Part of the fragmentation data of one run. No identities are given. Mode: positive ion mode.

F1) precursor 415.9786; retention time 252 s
strong (>30%): 415.9782
medium (5-30%): 261.0786 233.0840 288.0650 260.0707 168.0448 289.0735
weak (<5%): 397.9685 180.1155 204.0810

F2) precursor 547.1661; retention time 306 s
strong (>30%): 519.1703 547.1646 491.1759
medium (5-30%): 398.1420 397.1320 490.1702
weak (<5%): 518.1514 473.1619 489.1663 399.1249

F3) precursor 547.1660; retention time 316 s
strong (>30%): 547.1650 519.1694 491.1758
medium (5-30%): 398.1426 397.1315 490.1685 88.9187
weak (<5%): 462.9341 385.1385 307.1508

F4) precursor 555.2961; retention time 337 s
strong (>30%): 555.2960
medium (5-30%): 511.2724 537.2863 411.2553 482.2645 526.2494 483.2758 455.2806
weak (<5%): 527.3038 509.2941

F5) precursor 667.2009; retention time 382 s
strong (>30%): 667.2002
medium (5-30%): 585.2789 563.2929 95.0490 452.2247
weak (<5%): 221.0358 131.0249 390.6918 136.0572

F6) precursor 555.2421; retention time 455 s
strong (>30%): 555.2365 537.2267
medium (5-30%): 356.0733 91.0574 285.0100 223.0636 355.0693 286.0104 300.0623 372.1039

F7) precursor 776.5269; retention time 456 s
strong (>30%): 689.4596
medium (5-30%): 349.1992 776.5259 461.2514 702.4901
weak (<5%): 184.0738 85.0286 142.1227 402.2498 387.1983

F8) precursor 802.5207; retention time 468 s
strong (>30%): 802.5256 640.4766
medium (5-30%): 681.5416 140.0687 715.4752 310.6940 408.9453 753.7892 417.3009 320.1509

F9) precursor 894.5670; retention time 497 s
strong (>30%): 540.2446 510.4891 539.2418
medium (5-30%): 528.5020 284.2949 266.2839 894.5581 244.2292 492.4757 95.0858

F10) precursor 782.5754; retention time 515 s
strong (>30%): 782.5740 236.1495 750.5547 474.3794
medium (5-30%): 456.3682 144.1022 512.3259 184.0732 277.1795 312.1676

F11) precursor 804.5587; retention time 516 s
strong (>30%): 717.4914
medium (5-30%): 349.1989 804.5598 461.2515 236.1495 730.5378
weak (<5%): 370.3646 142.1227 475.9905 649.9808

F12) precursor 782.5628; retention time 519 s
strong (>30%): 782.5562 236.1495 693.5381
medium (5-30%): 750.5550 474.3795 765.5262 456.3670 747.5129 144.1021 512.3210

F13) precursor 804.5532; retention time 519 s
strong (>30%): 717.4910 731.5150 804.5440
medium (5-30%): 349.1996 416.2379 461.2524
weak (<5%): 268.0813 113.0595

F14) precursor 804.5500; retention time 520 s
strong (>30%): 717.4917 731.5149
medium (5-30%): 349.1998 461.2498 416.2378 120.0034 345.2373 730.5203 661.1594 417.7367

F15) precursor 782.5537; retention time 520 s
strong (>30%): 782.5527
medium (5-30%): 693.5401 236.1492 765.5264 750.5524 747.5107 474.3775 691.5222
weak (<5%): 184.0736 652.5117

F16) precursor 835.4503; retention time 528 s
strong (>30%): 767.4716
medium (5-30%): 489.2464 519.2928 767.3450 404.3463 357.4260 809.8083 781.2524
weak (<5%): 136.9807 136.9517

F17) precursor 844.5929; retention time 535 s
strong (>30%): 723.5174 347.2196
medium (5-30%): 727.5140 757.5195 699.5184 387.2482 459.2731 713.7111
weak (<5%): 89.1252

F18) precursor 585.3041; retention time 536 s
strong (>30%): 306.9956 304.9805
medium (5-30%): 513.7467 302.0691 368.2633 166.0477 234.2081

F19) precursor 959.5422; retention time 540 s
strong (>30%): 639.2310 607.2045 589.1950
medium (5-30%): 681.2452 621.2181 563.2130 444.2121 649.2347 579.2150 607.2972

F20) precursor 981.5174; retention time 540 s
strong (>30%): 567.1852 671.1953 589.1942 703.2200
medium (5-30%): 629.1860 585.1940 621.2206 643.1998 545.2058 734.0105

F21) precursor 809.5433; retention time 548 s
strong (>30%): 809.5482
medium (5-30%): 680.5134 791.6101 662.4984 184.0734 237.1512
weak (<5%): 236.1470 690.6702 371.6943 247.7944

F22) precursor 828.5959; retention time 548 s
strong (>30%): 741.5276 347.2194
medium (5-30%): 828.5964 587.4278
weak (<5%): 459.2740 769.5220 113.0595 725.5317 85.0286 319.2258

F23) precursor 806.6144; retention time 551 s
strong (>30%): 788.6039 236.1494 524.3586
medium (5-30%): 500.3945 144.1018 482.3842 506.3502 184.0735 289.2170
weak (<5%): 806.6081

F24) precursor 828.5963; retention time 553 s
strong (>30%): 741.5279 347.2191
medium (5-30%): 828.5950 459.2726 587.4272 113.0596 769.5211
weak (<5%): 725.5302 85.0287 788.4678

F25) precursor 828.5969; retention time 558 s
strong (>30%): 741.5280
medium (5-30%): 828.5953 347.2197 725.5287 723.5106 329.2096 459.2717
weak (<5%): 113.0601 143.0831

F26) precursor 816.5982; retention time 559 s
strong (>30%): 729.5283 816.5986
medium (5-30%): 711.5205 757.5211 483.3096 695.5225 713.5255 756.5689 184.0715 371.2570

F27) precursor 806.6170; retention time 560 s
strong (>30%): 788.6020 236.1495
medium (5-30%): 524.3570 184.0734 500.3953 506.3492 144.1019 285.2433 482.3845 162.1118

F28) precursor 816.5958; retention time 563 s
strong (>30%): 729.5282 816.5929
medium (5-30%): 711.5189 757.5278 713.5355 483.3070 371.2565 695.5228
weak (<5%): 501.3223 363.2497

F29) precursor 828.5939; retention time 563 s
strong (>30%): 741.5283 828.5896
medium (5-30%): 769.5176 347.2193 329.2108 725.5354 703.4563

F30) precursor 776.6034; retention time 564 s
strong (>30%): 776.6033 236.1494
medium (5-30%): 446.3478 428.3367 331.2637 144.1019 566.4035 184.0729
weak (<5%): 179.1434 548.3902

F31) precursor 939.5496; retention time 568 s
strong (>30%): 556.1959 629.2245
medium (5-30%): 497.1794 569.2037 924.4273
weak (<5%): 417.3135 566.7010 218.9259 549.1877 109.9558

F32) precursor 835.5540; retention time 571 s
strong (>30%): 835.5554
medium (5-30%): 817.5394 497.3073 511.3221 343.2234 601.3101 347.2170
weak (<5%): 518.7969 385.0545 203.0530

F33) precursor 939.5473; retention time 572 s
strong (>30%): 556.1955 629.2250
medium (5-30%): 497.1822 569.2025
weak (<5%): 661.2456 524.1679 587.2136

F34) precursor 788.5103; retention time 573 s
strong (>30%): 788.5204 701.5665
medium (5-30%): 184.0731 160.9822 770.5237 354.2754 554.1024
weak (<5%): 524.2819 500.4648 569.4484

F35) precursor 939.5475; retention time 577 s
strong (>30%): 556.1951 629.2250
medium (5-30%): 497.1833 569.2026
weak (<5%): 238.2844 732.1997 659.8124 457.2568 118.8505 245.1989

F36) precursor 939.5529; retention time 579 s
strong (>30%): 556.1953 629.2249
medium (5-30%): 497.1850 771.5122 91.8649
weak (<5%): 732.0662 511.8891 363.2633 244.0218 446.3773

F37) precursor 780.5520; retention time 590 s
strong (>30%): 780.5479 590.5121
medium (5-30%): 252.1449 604.5295 118.0866 516.3900 236.1482 92.0072 168.8755
weak (<5%): 218.8129

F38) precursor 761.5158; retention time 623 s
strong (>30%): 761.5168
medium (5-30%): 495.2947 507.2938 693.4807
weak (<5%): 95.0858 593.2512 243.0845

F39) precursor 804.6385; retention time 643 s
strong (>30%): 804.6376 236.1493 474.3790
medium (5-30%): 456.3683 331.2632 144.1018 566.4072 236.1716
weak (<5%): 162.1130 683.5551

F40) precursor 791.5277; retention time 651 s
strong (>30%): 791.5273
medium (5-30%): 537.3037 509.2726 615.4919
weak (<5%): 777.4966 536.6120 258.1481 148.9268 117.0094

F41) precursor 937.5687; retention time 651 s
strong (>30%): 617.2595
medium (5-30%): 585.2354 529.2444 557.2388 895.5617 589.2645 544.2305 297.1563
weak (<5%): 343.1322 347.7343

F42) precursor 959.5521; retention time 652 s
strong (>30%): 545.2158 649.2261 959.5507
medium (5-30%): 681.2527 563.2249 523.2361 599.2482 605.2361 502.2074 587.2277

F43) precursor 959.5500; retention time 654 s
strong (>30%): 545.2156 649.2272 959.5505 681.2529
medium (5-30%): 605.2350 523.2356 599.2487 563.2263 567.2220 502.2032

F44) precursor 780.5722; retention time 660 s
strong (>30%): 693.5055 780.5688
medium (5-30%): 706.5417 465.3007
weak (<5%): 252.1435 113.0597 147.8114 534.1942 149.8097 335.8171

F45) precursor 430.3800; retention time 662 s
strong (>30%): 165.0910 430.3801 164.0832
medium (5-30%): 205.1225 136.0879
weak (<5%): 177.0910 166.0940 137.0961 109.1012 387.3318

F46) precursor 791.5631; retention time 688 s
strong (>30%): 791.5644
medium (5-30%): 523.3249 509.3065 85.0283
weak (<5%): 95.0855 97.0284 243.0830 116.8821 515.4270 80.0206

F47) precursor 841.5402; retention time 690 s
strong (>30%): 841.5416 559.2847
medium (5-30%): 327.2276 104.9926 160.9817 279.0456 646.0490 316.1115 205.0580 458.0905

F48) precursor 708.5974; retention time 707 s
strong (>30%): 236.1494 495.2666
medium (5-30%): 446.3476 607.3928 439.2018 472.3633 551.3279 144.1020 663.4513 428.3388

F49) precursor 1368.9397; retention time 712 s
strong (>30%): 495.2659 663.4539 607.3916 551.3286 439.2036
medium (5-30%): 383.1405
weak (<5%): 327.0788 406.3803 300.0494 270.0655

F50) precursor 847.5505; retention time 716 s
strong (>30%): 779.5640
medium (5-30%): 497.3072 523.3228
weak (<5%): 449.9403 588.0102 556.3858

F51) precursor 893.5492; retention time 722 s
strong (>30%): 539.2416
medium (5-30%): 615.2429 482.1894 614.2387 481.1879 893.5555
weak (<5%): 510.2002 555.2226

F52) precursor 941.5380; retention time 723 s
strong (>30%): 527.2054 581.2399
medium (5-30%): 559.2308 881.5186 631.2166 859.5336 941.5378 527.1260 603.2218 177.8605

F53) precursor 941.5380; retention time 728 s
strong (>30%): 527.2044 581.2379
medium (5-30%): 559.2288 941.5411 631.2192 663.2416 881.5099 527.2787 237.2682 526.2043

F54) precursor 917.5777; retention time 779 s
strong (>30%): 579.2596 639.2826 917.5797
medium (5-30%): 638.2735 521.2188 551.2625 607.2570 552.2736 845.6032 882.0950

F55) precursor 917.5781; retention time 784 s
strong (>30%): 579.2604 639.2809 917.5765
medium (5-30%): 638.2701 521.2151 581.2396 623.2460 639.1790 607.2548
weak (<5%): 639.3866

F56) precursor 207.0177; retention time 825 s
strong (>30%): 115.9641
medium (5-30%): 133.9746 184.0016 165.9910 116.9719
weak (<5%): 156.9908 165.1136 148.0869

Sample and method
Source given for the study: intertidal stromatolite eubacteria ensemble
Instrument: Q Exactive
Preparation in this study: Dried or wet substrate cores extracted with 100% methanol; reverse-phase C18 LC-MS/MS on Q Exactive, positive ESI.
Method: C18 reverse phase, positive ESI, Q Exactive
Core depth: top
Setting: Lower of pool
Extract: methanol (100%)
Material: stromatolite substrate core
Time: day 1
Title: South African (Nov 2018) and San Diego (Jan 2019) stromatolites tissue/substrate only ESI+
